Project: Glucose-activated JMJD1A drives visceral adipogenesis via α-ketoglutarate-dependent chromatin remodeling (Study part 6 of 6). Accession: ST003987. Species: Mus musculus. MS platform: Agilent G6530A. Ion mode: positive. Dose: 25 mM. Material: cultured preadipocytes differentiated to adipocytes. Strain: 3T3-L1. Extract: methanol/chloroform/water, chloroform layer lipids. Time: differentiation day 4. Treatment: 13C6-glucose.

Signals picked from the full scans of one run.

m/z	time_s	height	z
383.316	823	3.7e2	-
566.591	823	2.9e2	-
780.678	823	2.8e2	-
808.703	824	9.2e2	1
830.698	824	8.0e2	-
606.616	824	6.5e2	-
675.631	824	4.1e2	-
634.628	824	3.9e2	1
794.695	824	3.6e2	-
799.684	824	3.4e2	-
805.688	824	3.1e2	-
859.701	824	3.0e2	-
793.692	824	2.9e2	-
597.491	824	2.9e2	-
837.726	824	2.5e2	-
651.630	824	5.6e2	-
822.727	824	3.6e2	-
308.293	824	2.9e2	-
692.612	825	1.1e3	-
786.636	825	5.3e2	-
563.512	825	5.2e2	-
722.625	825	5.0e2	1
710.602	825	4.7e2	-
806.689	825	3.9e2	-
109.073	825	3.3e2	-
729.582	825	3.2e2	-
699.622	825	3.0e2	-
831.701	826	5.5e2	-
1399.955	826	5.5e2	1
736.614	826	3.9e2	-
858.697	826	3.8e2	-
856.714	826	3.0e2	1
704.582	826	6.3e2	1
788.642	826	4.6e2	-
787.656	826	3.8e2	-
175.160	826	3.2e2	-
202.147	826	3.0e2	-
636.627	827	1.1e3	1
646.578	827	1.1e3	-
647.581	827	9.2e2	-
535.471	827	7.0e2	-
107.071	827	4.3e2	-
754.601	827	3.5e2	1
590.515	827	3.3e2	-
796.707	827	3.0e2	-
651.600	828	8.6e2	-
653.601	828	7.5e2	-
111.090	828	4.6e2	-
621.627	828	3.4e2	-
105.067	828	3.4e2	-
843.729	828	3.3e2	-
114.112	828	3.2e2	-
797.680	828	2.8e2	-
800.689	828	2.7e2	-
252.187	828	7.8e2	-
846.703	828	4.8e2	1
172.146	828	4.8e2	-
480.536	828	4.4e2	-
627.533	828	3.4e2	-
124.097	828	2.8e2	-
172.149	829	5.8e2	-
241.177	829	4.2e2	-
207.159	829	3.8e2	-
130.085	829	3.3e2	-
775.675	829	2.9e2	-
825.713	829	2.8e2	-
718.601	829	2.6e2	-
730.595	830	9.8e2	1
599.500	830	8.5e2	1
589.518	830	7.4e2	-
101.067	830	3.1e2	-
832.710	830	2.7e2	-
845.709	830	2.5e2	-
834.719	830	5.4e2	1
822.725	830	4.5e2	1
188.131	830	3.6e2	-
239.151	830	2.7e2	-
552.494	831	4.7e2	1
724.617	831	2.7e2	-
819.705	832	3.9e2	-
840.734	832	3.8e2	1
820.716	832	3.8e2	-
624.634	832	3.4e2	-
875.724	832	2.8e2	-
836.733	832	1.0e3	1
801.696	832	6.3e2	1
802.691	832	3.4e2	-
804.698	832	2.8e2	1
703.627	833	6.0e2	1
801.690	833	5.1e2	1
111.090	833	4.1e2	-
655.569	833	3.2e2	-
564.500	833	2.6e2	-
1401.970	834	9.2e2	1
209.201	834	5.8e2	-
203.124	834	3.4e2	-
115.078	834	3.0e2	-
846.733	834	2.8e2	-
860.734	834	4.1e2	1
150.028	834	4.1e2	-
125.100	834	2.8e2	-
241.213	834	2.6e2	-
810.716	835	9.4e2	1
537.485	835	3.3e2	-
863.739	835	3.2e2	1
434.250	835	2.7e2	-
365.356	836	4.7e2	-
255.232	836	3.5e2	-
806.708	836	2.6e2	-
281.213	836	2.6e2	-
565.552	836	2.5e2	-
662.601	836	9.6e2	-
665.608	836	9.0e2	-
667.614	836	6.4e2	-
721.608	836	5.5e2	-
824.726	836	4.7e2	1
862.746	836	3.4e2	-
638.647	836	3.2e2	-
808.718	836	2.8e2	-
835.734	836	2.8e2	-
538.482	836	2.8e2	-
280.160	836	2.6e2	-
313.329	836	2.5e2	-
661.597	837	1.1e3	-
663.608	837	8.9e2	-
664.605	837	6.3e2	-
636.649	837	5.2e2	-
838.737	837	4.0e2	-
941.795	837	2.7e2	-
854.065	837	2.6e2	-
654.656	838	4.5e2	-
827.716	838	3.4e2	1
105.068	838	3.4e2	-
732.604	838	4.3e2	1
311.314	838	3.2e2	-
139.119	838	3.0e2	-
756.627	838	2.5e2	-
280.163	839	3.8e2	-
627.536	839	3.7e2	-
695.627	840	1.1e3	-
701.643	840	3.9e2	-
226.197	840	3.3e2	-
396.349	840	3.2e2	-
117.093	840	2.5e2	-
724.639	840	6.0e2	-
150.025	840	4.3e2	-
185.118	840	2.7e2	-
388.270	840	2.6e2	-
252.190	841	7.0e2	-
738.632	841	4.2e2	-
579.520	841	3.9e2	-
366.373	842	7.9e2	1
967.821	842	5.5e2	1
722.639	842	4.2e2	-
635.650	842	3.4e2	-
563.511	842	3.4e2	-
826.730	842	2.5e2	-
717.642	842	7.3e2	1
172.146	842	6.5e2	-
848.747	842	4.0e2	-
524.475	842	3.0e2	-
628.537	842	2.6e2	-
716.639	843	9.5e2	-
719.650	843	5.0e2	-
824.737	843	4.0e2	-
111.088	843	3.9e2	-
847.742	843	3.2e2	-
401.289	844	4.3e2	-
207.159	844	3.9e2	-
850.754	844	3.8e2	-
580.525	844	3.4e2	-
127.083	844	3.2e2	-
153.094	844	2.6e2	-
838.748	844	1.0e3	1
821.727	844	3.8e2	-
538.557	844	3.7e2	-
133.089	844	3.0e2	-
803.707	845	6.2e2	1
116.108	845	5.8e2	-
675.611	845	4.8e2	-
509.490	845	3.0e2	-
552.502	846	5.0e2	-
865.761	846	4.6e2	1
677.620	846	4.1e2	-
678.624	846	3.5e2	-
553.499	846	3.4e2	-
668.586	846	3.1e2	-
144.103	846	2.6e2	-
743.650	846	3.9e2	1
834.734	846	3.6e2	-
726.637	846	2.5e2	-
741.649	847	4.2e2	-
419.316	847	3.8e2	1
676.618	847	3.4e2	-
680.619	847	3.1e2	-
255.227	847	3.0e2	-
269.218	848	5.3e2	-
862.751	848	5.0e2	1
163.134	848	4.3e2	-
812.729	848	4.1e2	1
281.208	848	2.8e2	-
165.076	848	2.8e2	-
701.626	848	1.0e3	-
703.635	848	7.7e2	-
705.642	848	6.5e2	1
727.570	848	6.4e2	1
864.765	848	5.6e2	-
829.726	848	4.2e2	1
428.382	848	3.6e2	-
141.114	848	2.9e2	-
822.745	848	2.6e2	-
114.091	848	2.6e2	-
551.497	849	8.6e2	-
702.632	849	8.0e2	-
704.638	849	5.9e2	-
640.586	849	5.0e2	1
535.504	849	4.4e2	-
472.433	849	2.8e2	1
284.295	850	6.1e2	1
365.356	850	5.0e2	-
311.315	850	3.6e2	-
130.090	850	3.2e2	-
850.768	850	2.9e2	1
550.550	850	2.9e2	-
219.175	850	2.8e2	-
814.670	850	1.1e3	1
727.645	850	6.8e2	1
495.520	850	3.7e2	-
205.147	850	2.5e2	-
426.365	851	4.9e2	-
731.656	851	3.4e2	1
168.122	851	3.0e2	-
537.494	851	3.0e2	-
101.068	851	2.7e2	-
111.117	852	3.0e2	-
252.187	852	7.4e2	-
269.214	852	4.7e2	-
729.647	852	4.5e2	1
728.651	852	4.0e2	-
203.122	852	3.0e2	-
202.146	852	2.9e2	-
199.170	853	4.9e2	-
255.232	853	4.4e2	-
129.055	853	2.7e2	-
145.097	854	2.7e2	-
435.321	854	2.6e2	-
508.545	854	4.7e2	-
311.311	854	3.5e2	-
760.642	854	3.4e2	-
248.163	854	3.3e2	-
388.269	854	3.3e2	-
969.828	854	3.1e2	-
852.758	854	2.9e2	-
114.107	855	5.0e2	-
969.839	855	2.9e2	-
748.642	856	1.1e3	1
365.361	856	4.6e2	-
688.627	856	3.9e2	-
689.627	856	3.7e2	-
691.632	856	3.0e2	1
448.288	856	3.0e2	-
297.244	856	2.9e2	-
241.174	856	2.7e2	-
115.077	856	3.1e2	-
751.655	857	4.2e2	-
720.653	857	3.4e2	-
347.244	857	2.6e2	-
143.119	857	2.5e2	-
476.482	857	9.2e2	1
715.644	857	9.1e2	-
717.650	857	7.1e2	1
716.646	857	6.8e2	-
426.365	857	5.0e2	-
183.090	857	3.9e2	-
721.662	857	3.8e2	-
754.656	858	4.4e2	1
308.294	858	4.1e2	-
125.099	858	2.6e2	-
654.579	859	2.6e2	1
718.647	859	6.0e2	-
365.357	859	4.4e2	-
109.101	859	3.8e2	-
723.661	859	3.5e2	-
362.340	859	3.4e2	-
168.036	859	3.3e2	-
840.760	859	2.9e2	-
101.067	859	2.6e2	-
732.551	859	2.5e2	-
866.774	860	2.9e2	-
849.757	860	2.8e2	-
743.666	861	7.1e2	-
745.674	861	5.2e2	-
746.672	861	4.8e2	-
747.680	861	4.0e2	-
831.741	861	3.3e2	-
207.159	861	3.1e2	-
269.216	862	4.6e2	-
437.344	862	3.2e2	-
866.782	863	4.0e2	1
768.680	863	7.7e2	-
261.145	863	4.3e2	-
144.102	863	2.6e2	-
578.621	864	7.9e2	1
769.683	864	7.2e2	1
771.693	864	4.6e2	-
772.689	864	4.0e2	1
744.675	864	3.3e2	-
139.117	864	3.2e2	-
508.579	865	7.4e2	1
142.122	865	5.8e2	-
150.025	865	4.3e2	-
790.673	865	3.4e2	-
775.688	865	2.7e2	-
369.339	865	8.3e2	1
790.683	865	3.0e2	-
482.951	866	9.2e2	2
129.101	866	9.0e2	-
252.187	866	8.1e2	-
771.687	866	4.4e2	-
729.655	866	3.7e2	-
373.258	866	3.5e2	-
145.098	866	2.8e2	-
133.086	866	2.6e2	-
731.662	867	3.5e2	1
730.659	867	2.8e2	-
253.209	867	2.5e2	-
101.072	867	3.9e2	-
226.199	867	3.7e2	-
109.074	867	3.3e2	-
324.231	867	2.9e2	-
774.678	867	2.8e2	-
448.280	867	2.5e2	-
668.615	868	4.1e2	1
205.144	868	3.8e2	-
283.267	868	3.4e2	-
758.685	869	3.6e2	-
283.263	869	2.8e2	-
107.075	869	2.6e2	-
105.068	869	5.9e2	-
428.381	869	3.8e2	-
241.213	869	3.1e2	-
249.204	869	2.9e2	-
130.052	869	2.9e2	-
174.126	870	9.9e2	-
100.112	870	5.6e2	-
756.680	870	5.2e2	-
759.689	870	4.0e2	1
185.116	870	3.7e2	-
168.036	870	3.1e2	-
155.109	870	2.8e2	-
757.682	871	4.8e2	-
281.207	871	3.3e2	-
753.669	871	1.1e3	1
792.686	871	3.2e2	-
396.351	872	4.0e2	-
284.295	873	6.2e2	-
114.108	873	5.1e2	-
369.345	873	3.1e2	-
205.146	873	2.7e2	-
788.679	873	6.5e2	-
401.289	873	5.3e2	-
311.315	873	4.0e2	-
127.114	873	3.4e2	-
125.069	873	3.2e2	-
237.179	873	2.8e2	-
551.508	873	2.6e2	-
183.089	874	4.8e2	-
280.160	874	4.5e2	-
791.703	874	4.1e2	-
255.232	874	4.1e2	-
785.703	875	4.0e2	-
329.159	875	3.9e2	-
523.556	875	7.4e2	1
782.694	875	6.1e2	1
226.195	875	2.9e2	-
393.291	876	4.1e2	-
388.266	876	3.8e2	-
219.175	876	3.3e2	-
790.696	876	3.0e2	-
155.112	876	2.6e2	-
419.314	877	3.6e2	-
743.675	877	8.1e2	-
745.681	877	6.0e2	1
536.574	877	5.6e2	1
749.698	877	3.0e2	-
165.078	877	2.9e2	-
744.679	878	6.6e2	-
820.731	878	2.6e2	-
116.106	879	7.9e2	-
207.159	879	3.8e2	-
224.128	879	3.3e2	-
113.058	879	2.6e2	-
803.686	879	2.6e2	-
365.359	879	5.4e2	-
105.064	879	4.0e2	-
424.262	879	3.9e2	1
448.289	879	2.9e2	-
227.200	879	2.5e2	-
147.113	880	3.5e2	-
396.356	880	3.0e2	-
